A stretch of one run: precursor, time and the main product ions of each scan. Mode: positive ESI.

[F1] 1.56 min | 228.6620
84.0739 89
85.0735 4
86.0893 38
95.0421 3
101.1026 7
116.0654 100
117.0693 4
125.0574 3
129.0978 56
140.0890 3
163.0819 3
181.0558 3
183.0600 4
183.1119 4
183.1455 8
187.0981 3
197.1620 18
200.1407 3
200.1749 5
207.1040 3
210.1616 7
211.1443 6

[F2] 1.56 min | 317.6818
84.0361 21
84.0737 20
86.0897 20
102.0486 15
116.0656 22
119.0440 12
129.0981 52
130.0463 39
136.0711 100
147.0411 13
147.0716 13
148.0567 21
171.1462 19
173.1263 76
199.1416 11
201.1210 16
227.1012 19
244.1277 42
245.1331 9
256.1637 12
286.1672 23
292.1683 11

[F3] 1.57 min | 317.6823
84.0371 22
84.0739 22
86.0901 16
102.0485 21
116.0658 11
129.0976 55
130.0454 23
136.0720 100
142.0825 16
147.0407 11
147.0731 24
148.0565 17
171.1461 20
173.1259 95
199.1431 13
201.1206 34
227.1019 21
244.1286 68
256.1649 13
286.1671 18
292.1644 23
317.6843 11

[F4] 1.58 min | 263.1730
86.0895 62
91.0516 7
103.0483 9
116.0656 66
117.0676 16
120.0754 100
121.0789 6
126.0493 16
129.0968 14
136.0712 8
147.1028 15
157.1292 70
166.0826 16
171.1084 9
175.0839 8
185.1224 8
209.0871 7
213.1275 14
226.1498 8
231.0719 6
244.1670 36
245.0870 13

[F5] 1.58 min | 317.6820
84.0374 17
84.0741 15
86.0891 16
91.0477 8
102.0489 13
119.0441 14
129.0979 52
130.0460 19
136.0717 100
147.0400 11
147.0727 18
148.0568 10
171.1474 15
173.1252 82
199.1421 11
201.1214 27
227.1021 25
244.1279 59
245.1314 10
256.1650 12
286.1660 9
292.1642 24

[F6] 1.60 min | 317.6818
84.0373 14
84.0741 20
86.0892 17
91.0471 12
102.0493 12
119.0436 13
129.0973 54
130.0449 18
136.0714 100
137.0739 8
147.0398 8
147.0725 19
148.0568 9
171.1463 12
173.1257 60
201.1213 25
227.1008 19
244.1283 65
245.1316 7
256.1641 14
292.1654 21
309.1705 7

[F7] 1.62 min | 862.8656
121.0230 16
126.0496 12
143.1151 8
151.0355 7
167.0323 17
171.1097 8
179.0275 9
181.0580 7
197.0418 11
204.0851 9
213.1237 8
215.0544 11
256.0834 10
274.0917 100
275.0976 17
282.1082 7
292.1017 53
293.1075 9
300.1192 7
495.1862 9
777.4001 36
778.4034 20

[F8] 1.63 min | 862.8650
121.0253 9
143.1150 5
144.0612 6
167.0319 13
171.0750 6
171.1105 13
179.0325 8
186.0746 5
197.0418 13
213.1230 7
256.0802 10
274.0914 100
275.0934 8
292.1039 48
293.1048 6
300.1178 7
300.1584 5
470.2264 7
495.1823 6
587.3060 7
777.3987 40
778.4016 15

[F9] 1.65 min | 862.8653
121.0230 16
143.1154 8
144.0619 6
151.0361 8
167.0300 17
171.1105 9
179.0306 6
181.0549 7
197.0430 17
204.0835 13
214.0696 6
232.0786 9
256.0802 5
272.1582 6
274.0909 100
275.0960 12
292.1034 54
293.1042 13
300.1211 8
452.2143 9
777.4016 35
778.3994 11

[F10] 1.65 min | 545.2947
84.0384 2
86.0894 12
101.0642 3
102.0486 2
116.0655 4
127.0423 3
130.0448 5
144.0801 2
147.0723 16
187.0681 3
189.0866 5
226.1180 6
227.1030 3
230.1101 4
244.1284 100
245.1339 12
247.1262 2
284.1594 6
345.1782 19
346.1812 3
357.2121 10
545.2902 6

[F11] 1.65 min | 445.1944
84.0397 53
86.0913 29
101.0681 22
102.0480 54
104.0458 90
116.0654 41
130.0456 52
130.0800 29
142.0827 18
147.0719 100
148.0723 22
175.1084 25
185.0888 51
203.0990 31
229.1539 31
240.0954 18
241.0809 20
247.1072 40
258.1088 43
299.1211 33
316.1332 59
330.1639 36

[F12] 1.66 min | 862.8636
121.0225 9
126.0502 6
143.1139 6
167.0311 7
171.1111 8
197.0423 15
204.0857 8
215.0539 6
232.0823 5
256.0831 7
274.0917 100
275.0935 8
292.1021 58
293.1066 8
300.1525 6
452.2181 5
495.1823 6
587.3061 7
658.3441 5
777.3975 38
778.4027 14
779.4084 5

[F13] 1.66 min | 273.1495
84.0378 33
84.0556 10
84.0727 13
86.0883 100
91.0520 13
114.9692 14
115.0798 39
129.0945 18
130.0470 55
143.0735 13
145.0753 11
147.0732 33
158.9911 12
161.0900 15
172.0769 12
175.0797 12
183.0951 11
189.0832 23
228.1651 13
244.1247 28
256.1645 11
266.1484 13

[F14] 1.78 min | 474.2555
84.0382 17
86.0894 61
102.0494 27
132.0956 25
186.1220 15
197.1298 16
203.0983 16
214.1164 100
216.0990 16
231.0939 16
243.1306 47
244.0928 41
245.0755 15
261.1445 47
326.1305 22
342.1841 19
343.1618 83
344.1469 37
375.1882 35
376.1749 17
411.2233 21
457.2331 20

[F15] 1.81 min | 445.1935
84.0378 22
84.0735 9
86.0876 10
101.0655 7
102.0489 63
129.0963 11
130.0453 33
142.0811 11
147.0724 100
148.0771 9
170.0792 10
213.1234 17
227.1054 10
229.1509 10
240.1004 7
241.0776 17
258.1071 19
271.1223 8
276.1191 8
299.1133 8
344.1780 8
443.2515 7

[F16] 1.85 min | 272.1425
84.0370 100
85.0207 23
85.0401 12
86.0890 74
102.0484 40
115.0834 29
116.0843 13
130.0445 87
143.1143 41
148.0594 37
157.0469 11
186.0667 12
195.0771 22
198.1264 18
209.0956 13
226.1161 63
235.0630 53
241.0802 55
251.0886 15
258.1039 13
259.0642 29
268.1613 13

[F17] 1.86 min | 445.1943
84.0375 48
84.0718 7
86.0887 13
101.0621 11
102.0490 45
104.0473 12
130.0467 42
142.0847 9
144.0588 7
147.0732 100
148.0624 9
189.0795 7
203.0983 8
229.1097 8
229.1547 61
230.1617 8
241.0789 15
243.1303 8
245.1098 14
258.1109 16
277.1206 7
299.1256 17

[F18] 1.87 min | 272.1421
84.0360 100
86.0890 37
101.0657 26
102.0482 18
115.0808 22
130.0463 32
139.0835 14
143.1164 60
158.0110 17
171.1109 17
187.0694 18
201.1210 14
204.0507 12
209.0907 16
211.1381 25
212.0894 14
213.0839 19
226.1164 25
235.0613 32
241.0830 38
244.0647 22
259.0708 79

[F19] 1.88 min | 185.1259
86.0893 45
88.9452 2
111.0946 2
112.1071 12
113.0247 2
113.1105 3
114.0850 14
120.0779 2
128.0561 3
133.9461 2
140.0678 2
140.0994 7
140.9699 3
141.0988 3
145.1008 2
157.1301 24
157.1516 2
158.1354 4
165.0210 2
172.0703 2
175.0828 2
185.1257 100

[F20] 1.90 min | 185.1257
86.0903 53
87.0456 1
87.0900 1
91.0447 2
99.0375 2
100.9369 2
112.1066 12
113.0275 3
113.9547 2
114.0278 2
114.0859 8
128.0548 2
129.1369 2
131.9689 2
132.9663 2
138.0945 2
139.0853 2
140.1007 15
141.1097 2
157.1270 15
182.0351 2
185.1257 100

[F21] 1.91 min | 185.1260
86.0894 51
87.0917 3
112.1070 10
113.0276 1
114.0869 4
114.9658 1
117.0879 1
127.8922 1
128.0513 3
129.0899 2
129.1345 1
132.9782 2
134.0344 1
134.9730 1
138.0737 1
140.1029 14
141.1062 2
157.1285 13
160.9755 1
161.9630 1
182.0558 1
185.1263 100

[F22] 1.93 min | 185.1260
86.0906 64
87.0929 8
93.0520 6
112.1066 19
114.0837 3
127.0349 6
129.1040 3
129.9731 3
131.9673 3
140.1016 23
141.1100 6
155.1115 6
157.1314 27
171.9764 4
181.1266 6
181.9336 9
183.0577 6
185.1266 100

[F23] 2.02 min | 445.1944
84.0366 35
84.0718 5
86.0892 24
101.0651 7
102.0497 65
118.0811 7
129.0629 5
129.0974 7
130.0453 45
142.0821 17
147.0728 100
148.0558 7
148.0762 5
171.1083 8
175.1046 7
209.0903 7
227.1006 5
229.1504 7
241.0825 18
258.1093 25
288.1922 24
299.1240 19

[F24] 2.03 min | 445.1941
84.0370 41
86.0893 25
101.0674 6
102.0500 60
103.0515 8
118.0804 5
129.0613 6
129.0977 5
130.0456 55
142.0825 17
147.0720 100
148.0565 5
170.0770 7
197.1257 4
201.0843 5
201.1201 6
209.0949 5
241.0809 15
258.1069 38
276.1221 6
288.1942 26
299.1252 21

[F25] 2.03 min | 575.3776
86.0895 34
116.0671 4
118.0810 4
120.0760 15
129.0968 3
157.0932 4
171.1098 19
175.1054 12
198.1182 5
213.1217 32
216.0988 5
216.1213 11
217.0798 4
217.1334 5
230.1166 3
234.1315 4
245.1279 19
288.1916 100
289.1969 16
290.2001 4
331.1602 20
428.2205 14

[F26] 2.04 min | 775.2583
104.0467 11
143.0789 7
171.0737 13
183.1085 11
229.1122 7
233.0916 8
254.1127 18
256.0909 14
261.0907 9
264.0994 16
282.1086 12
330.1099 11
417.1958 8
431.1624 9
560.2042 9
640.1681 7
658.1813 27
659.1815 12
659.2650 10
677.2804 33
678.2933 8
775.2578 100

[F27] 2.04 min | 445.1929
84.0369 62
84.0736 10
86.0892 41
102.0487 91
116.0657 7
129.0632 8
130.0454 67
142.0817 12
147.0715 100
169.1235 6
175.1071 7
199.1801 16
217.1509 7
229.1554 6
240.0969 12
241.0807 15
244.1236 9
258.1055 34
276.1197 8
280.1670 5
288.1919 38
299.1245 17

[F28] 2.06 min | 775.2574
84.0381 7
86.0915 8
102.0527 11
171.0732 9
183.1102 14
192.0741 10
254.1092 26
256.0926 12
264.1044 9
282.1068 13
288.1892 9
330.1098 12
405.2221 8
431.1631 8
560.2092 8
651.3231 8
658.1835 23
660.2734 11
677.2769 35
678.2824 12
757.2554 9
775.2618 100

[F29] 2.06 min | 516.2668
84.0362 2
84.0720 3
86.0528 4
86.0895 8
130.0447 4
132.0607 19
147.0717 9
227.0992 2
244.1272 100
245.1291 12
246.1322 3
513.3006 2
516.2700 5

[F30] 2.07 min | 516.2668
84.0387 2
84.0753 3
86.0903 3
130.0470 3
132.0609 25
147.0736 13
197.1257 2
244.1277 100
245.1350 10
246.1326 3
273.1467 4
329.1841 3
465.1824 2
497.2227 2
514.2291 2

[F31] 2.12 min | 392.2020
84.0376 19
84.0734 81
86.0895 70
102.0480 16
110.0670 11
120.0757 61
127.0813 10
129.0632 13
129.0977 37
130.0463 21
147.0777 10
150.0534 15
173.0888 24
199.1051 17
215.1391 13
217.1170 48
226.0817 12
226.1141 14
244.1284 18
245.1129 100
246.1183 12
386.2020 18

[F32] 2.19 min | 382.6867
84.0367 13
84.0737 11
102.0485 16
110.0651 9
129.0989 9
147.1089 16
167.0788 38
185.0895 13
195.0735 26
196.0585 39
213.0856 9
217.1311 22
226.1531 10
244.1648 100
245.1668 14
259.0742 33
277.0855 10
315.1535 7
341.6811 27
342.1816 11
350.6880 9
363.1774 11

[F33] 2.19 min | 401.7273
84.0372 8
84.0736 61
86.0897 28
115.0837 8
129.0972 24
130.0459 19
136.0706 29
147.0725 31
155.1144 8
169.1313 7
181.1319 9
182.1272 8
197.1249 16
217.1178 17
227.1024 14
233.1282 13
244.1276 100
245.1293 18
261.1205 15
281.1988 8
299.2087 32
396.2611 13

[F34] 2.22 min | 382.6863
84.0367 29
84.0729 16
86.0894 14
102.0484 18
110.0654 27
129.0963 14
147.1089 21
167.0790 36
185.0892 17
195.0733 35
196.0592 14
217.1294 24
226.1518 15
244.1646 100
245.1689 14
259.0739 30
266.1231 14
277.0846 10
315.1521 11
341.6797 29
342.1807 14
363.1785 19

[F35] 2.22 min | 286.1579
84.0379 14
84.0730 5
86.0887 64
87.0480 20
88.0319 28
99.0032 11
102.0484 16
115.0810 11
116.0280 6
120.0754 15
129.0626 12
129.0979 8
133.0571 26
197.1247 27
213.0851 84
214.0878 13
215.1361 94
216.1405 11
225.1217 16
230.1119 26
243.1316 100
244.1356 10

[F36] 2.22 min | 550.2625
83.0516 5
86.0891 18
110.0654 50
111.0694 5
137.0666 17
147.0721 9
165.0639 14
173.1269 8
193.0590 12
201.1220 8
209.1011 5
227.1107 17
234.1063 20
235.0798 8
244.1281 5
314.2070 5
341.1797 10
435.1991 9
443.2028 12
532.2513 100
533.2530 20
550.2642 35

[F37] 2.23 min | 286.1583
84.0379 47
84.0725 16
86.0895 97
87.0476 29
87.0930 11
88.0322 27
98.0546 13
99.0016 18
102.0503 37
106.0429 12
115.0818 23
120.0748 28
129.0627 13
129.0967 15
133.0568 19
197.1274 51
213.0848 81
214.0893 15
215.1376 100
230.1130 25
243.1344 95
244.1363 22

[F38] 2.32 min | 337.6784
84.0373 7
115.0813 3
130.0446 17
136.0708 9
143.1135 75
144.1161 6
147.0722 21
171.1092 17
227.1008 11
233.1270 16
234.1302 3
244.1277 100
245.1304 13
246.1329 2
261.1219 11
262.1271 3
268.1641 5

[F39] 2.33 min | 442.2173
84.0367 82
86.0892 100
101.0647 27
102.0489 57
110.0648 61
116.0648 64
120.0602 34
126.0494 24
129.0975 38
140.0672 28
171.0733 24
181.0568 26
199.0690 29
203.1008 76
217.0801 61
227.0999 27
231.0966 26
245.0758 44
253.1271 23
324.1542 39
326.6670 39
327.1621 39

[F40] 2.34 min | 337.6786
84.0370 8
86.0899 2
101.0642 2
115.0795 3
130.0446 14
136.0699 9
143.1134 71
144.1181 5
147.0724 17
171.1100 18
226.1151 2
227.1004 12
233.1268 13
234.1316 2
244.1279 100
245.1301 11
261.1223 15
262.1243 4
268.1624 5
330.1816 2

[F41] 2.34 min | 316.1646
84.0358 11
84.0730 10
86.0900 14
104.0457 19
112.0798 11
115.0815 6
120.0758 10
129.0965 10
130.0444 12
141.0992 7
157.1055 10
183.1232 18
188.0905 11
200.1486 21
213.0857 15
227.1122 8
229.1526 33
230.1535 7
240.1357 8
255.1106 10
272.1344 100
273.1381 14

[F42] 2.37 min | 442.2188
84.0373 73
84.0736 18
86.0895 69
101.0651 24
102.0488 40
110.0655 76
116.0649 86
129.0972 34
140.0652 22
168.0636 16
176.1155 14
181.0585 25
185.0894 24
199.0678 21
203.1006 100
217.0802 31
227.0651 15
231.0965 28
245.0763 60
253.1314 22
425.7419 24
426.2455 14

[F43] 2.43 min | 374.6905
84.0376 12
84.0741 8
86.0896 5
102.0490 11
104.0471 12
120.0760 10
122.0553 5
129.0979 11
130.0815 9
140.0672 5
147.1094 16
167.0794 62
168.0815 7
185.0906 33
186.0923 6
215.0833 13
217.1340 17
226.1566 7
233.0950 41
244.1651 100
245.1479 16
340.1320 5

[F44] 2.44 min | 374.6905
84.0378 12
84.0739 11
86.0895 15
102.0493 12
104.0474 11
120.0759 12
129.0982 11
130.0815 9
147.1101 16
167.0793 68
168.0807 5
185.0903 25
215.0838 15
217.1336 17
226.1535 6
233.0946 37
234.0961 6
235.0917 5
243.0796 5
243.1344 4
244.1651 100
245.1648 16

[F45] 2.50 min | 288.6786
86.0891 29
87.0930 3
95.0532 3
110.0656 100
111.0695 6
116.0651 83
117.0677 6
138.0639 6
161.1055 6
178.1315 24
179.1338 3
206.1264 2
223.1537 41
224.1558 7
251.1495 55
252.1517 7

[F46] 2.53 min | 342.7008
84.0373 10
86.0894 100
87.0465 7
87.0929 7
102.0480 10
118.0808 24
129.0610 7
133.0571 16
183.1462 7
185.1629 26
197.1271 24
211.1439 5
213.0853 41
213.1587 11
214.1481 9
215.1373 47
216.1389 5
229.1535 14
230.1126 43
231.1684 7
243.1338 81
244.1339 11

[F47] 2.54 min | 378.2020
86.0898 100
115.0809 9
125.0649 8
131.0775 7
132.0971 10
157.0571 21
167.0797 22
175.0680 19
183.1473 6
184.1053 23
195.0760 6
201.1221 8
203.0660 21
212.1019 81
213.1026 9
215.1369 8
229.1544 82
230.1553 14
264.1312 8
309.1460 18
316.1524 13
354.1653 8

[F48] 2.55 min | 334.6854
86.0894 41
88.0326 6
125.0665 11
139.0826 3
141.0985 11
150.0522 3
156.0983 19
167.0791 20
183.1467 5
184.1051 15
195.0752 9
201.1217 100
202.1255 10
212.1017 54
213.1026 6
229.1183 8
229.1532 47
230.1565 9
239.1381 5
264.1353 4
309.1474 7
326.1737 6

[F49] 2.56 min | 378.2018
86.0897 100
115.0812 18
118.0823 11
132.0972 14
167.0784 27
173.1278 11
175.0714 19
183.1454 29
184.1110 19
195.0718 11
203.0656 15
211.1461 15
212.1023 49
215.1360 11
226.1160 17
229.1531 75
230.1115 10
243.1350 16
290.1408 14
309.1468 22
316.1541 15
376.2248 11

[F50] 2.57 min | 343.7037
86.0897 49
112.0818 12
118.0810 15
120.0762 12
127.0810 8
132.0980 49
142.0942 22
156.0902 19
169.1049 15
183.1110 63
183.1454 9
184.1132 8
185.1616 11
186.1348 12
197.1027 9
197.1247 9
211.1051 10
214.1286 20
215.1304 8
229.1544 100
230.1554 16
311.1835 12

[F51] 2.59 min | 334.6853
86.0889 51
88.0342 12
110.0685 7
115.0822 11
120.0759 12
125.0689 12
141.0998 11
143.1162 9
150.0488 6
156.1000 25
167.0802 25
184.1029 9
195.0767 10
201.1216 100
202.1251 16
212.1006 55
213.0989 15
221.0907 8
229.1136 12
229.1542 65
230.1559 13
326.1708 14

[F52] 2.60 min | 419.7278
86.0912 10
120.0755 7
127.0798 10
133.0557 12
155.0784 26
156.0774 3
183.1445 12
213.0825 9
217.1334 20
230.1130 100
231.1191 7
240.1714 5
245.1251 10
246.1310 2
252.1366 6
253.1373 3
302.1590 3
337.2232 31
338.2280 8
365.2185 22
366.2231 8
399.2061 11

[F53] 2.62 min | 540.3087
86.0889 23
141.0977 4
155.1153 12
167.1151 5
183.1105 6
183.1463 12
195.1107 7
200.1369 66
201.1396 8
211.1385 8
215.1381 100
216.1411 10
228.1317 20
229.1517 6
294.1831 6
308.1947 6
312.1930 5
316.1847 10
391.2368 4
409.2420 5
417.7392 12
537.3021 5

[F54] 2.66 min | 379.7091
84.0376 26
102.0493 38
118.0816 100
120.0762 51
141.0979 11
143.1135 56
169.0943 15
169.1304 12
171.1108 49
183.1124 10
194.1196 9
199.1065 35
217.1333 78
218.1338 13
227.1021 35
229.1187 35
245.1291 62
268.1646 40
326.1734 25
344.1833 70
345.1862 15
374.1762 9

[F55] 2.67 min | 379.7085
84.0374 16
102.0488 53
118.0813 100
120.0762 38
141.0966 14
143.1154 55
169.0936 14
169.1286 13
171.1098 51
183.1100 19
194.1202 13
199.1052 38
217.1319 99
227.1011 44
229.1155 32
245.1282 61
247.1281 13
268.1646 65
316.1670 16
326.1679 29
344.1819 69
345.1819 22

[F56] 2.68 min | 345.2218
83.0531 7
86.0897 38
95.0559 5
110.0655 100
111.0686 5
116.0647 45
118.0801 6
128.1043 7
130.0453 8
136.0730 5
138.0648 7
178.1324 27
183.1487 8
206.1273 9
221.1027 7
223.1542 45
224.1585 6
229.1531 36
230.1545 7
244.1326 6
251.1495 78
252.1498 8

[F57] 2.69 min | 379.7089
84.0369 14
86.0888 33
102.0488 82
116.0665 15
118.0805 100
120.0752 42
141.0990 18
143.1134 38
171.0673 12
171.1102 60
199.1086 32
212.1004 28
217.1328 46
227.1013 46
229.1164 34
229.1546 21
245.1260 68
247.1290 12
268.1675 35
326.1705 14
344.1816 72
378.1978 22

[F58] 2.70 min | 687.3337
86.0893 19
120.0748 10
157.0926 8
167.0805 13
171.0745 10
189.0867 12
207.1131 9
212.0997 18
215.1366 15
217.0818 29
229.1535 100
230.1116 35
230.1577 18
243.1314 11
288.1171 13
309.1432 9
356.2197 10
440.2517 46
441.2557 9
455.2850 12
534.2192 10
535.7581 8

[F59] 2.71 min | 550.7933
120.0744 4
127.0815 4
133.0553 5
136.0711 22
137.0755 3
155.0784 20
183.1477 7
213.0847 7
217.1314 14
229.1531 7
230.1124 100
231.1160 10
235.1431 19
245.1261 9
252.1334 5
263.1367 9
326.2076 13
337.2232 13
360.1917 4
365.2177 21
366.2257 3
399.2014 5

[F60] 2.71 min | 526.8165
86.0892 6
120.0763 7
127.0820 25
155.0776 25
169.1294 4
171.1461 5
217.1313 4
229.1534 100
230.1583 4
245.1250 3
274.1525 3
284.1396 3
302.1500 11
376.2218 7
376.6810 3
399.2044 4
425.2110 30
425.7104 17
426.2132 4
441.7631 5
442.2693 3
480.2591 4

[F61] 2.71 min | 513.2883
84.0375 5
86.0894 4
101.0649 4
120.0751 10
126.0501 4
148.0565 2
171.1466 26
195.1108 5
199.1424 18
209.0903 3
217.1323 10
227.1020 5
245.1127 100
246.1159 12
292.1671 5
318.1817 3
342.1826 8
427.2734 3
455.2669 10
456.2707 4
472.2940 4
486.2724 3

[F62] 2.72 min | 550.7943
120.0754 3
127.0816 3
133.0548 4
136.0709 23
155.0779 15
183.1467 9
213.0851 9
217.1326 12
229.1518 3
230.1123 100
231.1158 10
235.1426 15
240.1698 3
245.1285 8
252.1318 4
263.1379 10
326.2086 4
337.2232 14
360.1920 6
365.2199 19
366.2228 5
399.2047 4

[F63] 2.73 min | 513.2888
84.0371 5
86.0897 4
101.0652 4
120.0759 12
126.0506 3
171.1465 29
172.1499 4
195.1112 4
199.1424 14
200.1449 3
209.0914 3
217.1325 10
227.1020 5
245.1128 100
246.1163 11
292.1667 5
318.1813 3
342.1826 8
455.2677 10
456.2695 3
472.2929 4
486.2733 3

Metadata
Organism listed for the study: Homo sapiens
MS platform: maXis
Method: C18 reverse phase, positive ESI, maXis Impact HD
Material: culture supernatant
Extract: SPE, 100% methanol elution
Setting: aerobic
Medium: tryptic soy broth
Study: HMP cultures full set
